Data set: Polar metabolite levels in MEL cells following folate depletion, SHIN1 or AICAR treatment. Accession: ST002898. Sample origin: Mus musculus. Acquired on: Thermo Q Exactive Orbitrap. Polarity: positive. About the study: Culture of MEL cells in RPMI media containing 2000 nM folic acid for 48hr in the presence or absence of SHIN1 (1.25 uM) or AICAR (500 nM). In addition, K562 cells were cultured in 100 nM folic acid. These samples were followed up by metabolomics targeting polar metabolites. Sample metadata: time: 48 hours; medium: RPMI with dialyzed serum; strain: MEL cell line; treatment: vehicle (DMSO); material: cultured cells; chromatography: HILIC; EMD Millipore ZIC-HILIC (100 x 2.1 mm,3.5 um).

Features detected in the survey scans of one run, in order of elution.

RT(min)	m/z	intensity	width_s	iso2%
0.22	149.024	1.1e6	6	-
0.27	171.113	2.1e6	30	-
0.62	85.076	3.0e5	6	-
0.72	149.024	1.4e6	12	-
0.90	171.113	2.2e6	36	-
0.90	144.982	2.9e5	8	-
1.52	171.113	2.1e6	9	-
1.62	749.529	9.1e5	9	-
1.62	821.534	6.7e5	6	-
1.63	311.258	1.1e6	7	-
1.63	313.274	9.7e5	8	-
1.63	387.290	5.6e5	6	-
1.63	337.274	5.1e5	6	-
1.63	363.290	3.3e5	6	-
1.65	627.535	2.0e6	10	-
1.65	904.592	1.9e6	10	-
1.65	902.576	1.8e6	9	-
1.65	812.545	1.8e6	10	-
1.65	886.404	1.7e6	7	-
1.65	603.536	1.7e6	12	-
1.65	762.529	1.7e6	10	-
1.65	834.531	1.6e6	9	-
1.65	625.519	1.5e6	7	-
1.65	808.514	1.4e6	9	-
1.65	788.544	1.4e6	14	-
1.65	885.547	1.3e6	10	-
1.65	784.513	1.3e6	12	-
1.65	884.544	1.2e6	7	-
1.65	928.591	1.2e6	9	-
1.65	887.563	1.2e6	9	-
1.65	906.605	1.0e6	12	-
1.65	930.607	9.9e5	9	-
1.65	575.504	8.3e5	10	-
1.65	651.535	7.8e5	10	-
1.65	748.523	7.6e5	7	-
1.65	601.520	7.0e5	9	-
1.65	787.531	6.6e5	9	-
1.65	863.564	6.3e5	9	-
1.65	814.559	5.9e5	9	-
1.65	605.552	5.7e5	6	-
1.65	653.550	4.9e5	6	-
1.65	610.541	4.8e5	9	-
1.65	584.526	4.7e5	9	-
1.65	876.560	4.4e5	7	-
1.65	523.413	4.3e5	6	-
1.65	862.558	4.2e5	10	-
1.65	900.561	4.1e5	6	-
1.65	549.488	3.9e5	9	-
1.65	861.547	3.4e5	6	-
1.65	816.577	2.9e5	6	-
1.65	926.576	2.8e5	7	-
1.65	911.565	2.8e5	6	-
1.65	536.505	2.7e5	7	-
1.65	520.510	3.9e5	12	-
1.67	663.454	1.6e6	10	-
1.67	760.512	1.4e6	25	-
1.67	81.393	1.2e6	6	-
1.67	734.498	1.2e6	10	-
1.67	880.590	1.1e6	13	-
1.67	629.551	9.9e5	9	-
1.67	563.069	7.1e5	10	-
1.67	612.556	7.0e5	12	-
1.67	637.305	6.9e5	10	-
1.67	878.574	6.9e5	7	-
1.67	882.601	5.7e5	9	-
1.67	623.503	4.6e5	6	-
1.67	646.615	4.5e5	7	-
1.67	852.558	4.1e5	7	-
1.67	599.505	3.9e5	7	-
1.67	553.520	3.2e5	6	-
1.67	504.368	3.0e5	9	-
1.67	638.573	3.0e5	6	-
1.67	463.379	3.0e5	9	-
1.70	836.613	2.0e6	22	-
1.70	830.571	1.5e6	14	-
1.70	786.525	1.4e6	17	-
1.70	538.520	1.3e6	10	4
1.70	722.509	1.2e6	13	-
1.70	684.203	9.8e5	10	46
1.70	369.352	9.0e5	24	-
1.70	610.184	9.0e5	12	-
1.70	725.528	8.7e5	17	-
1.70	680.479	8.7e5	10	-
1.70	854.571	8.3e5	13	-
1.70	429.373	7.9e5	12	4
1.70	436.342	6.4e5	10	-
1.70	819.609	6.3e5	13	-
1.70	533.719	5.2e5	9	-
1.70	536.166	4.6e5	10	-
1.70	822.634	4.4e5	6	-
1.70	593.443	4.1e5	7	-
1.70	681.996	4.0e5	6	-
1.70	519.043	3.9e5	10	-
1.70	659.984	3.7e5	7	-
1.70	828.552	3.5e5	6	-
1.70	815.563	3.2e5	7	-
1.70	509.699	2.6e5	7	-
1.70	495.024	2.5e5	4	-
1.70	496.422	2.4e5	4	-
1.72	692.522	1.1e6	24	-
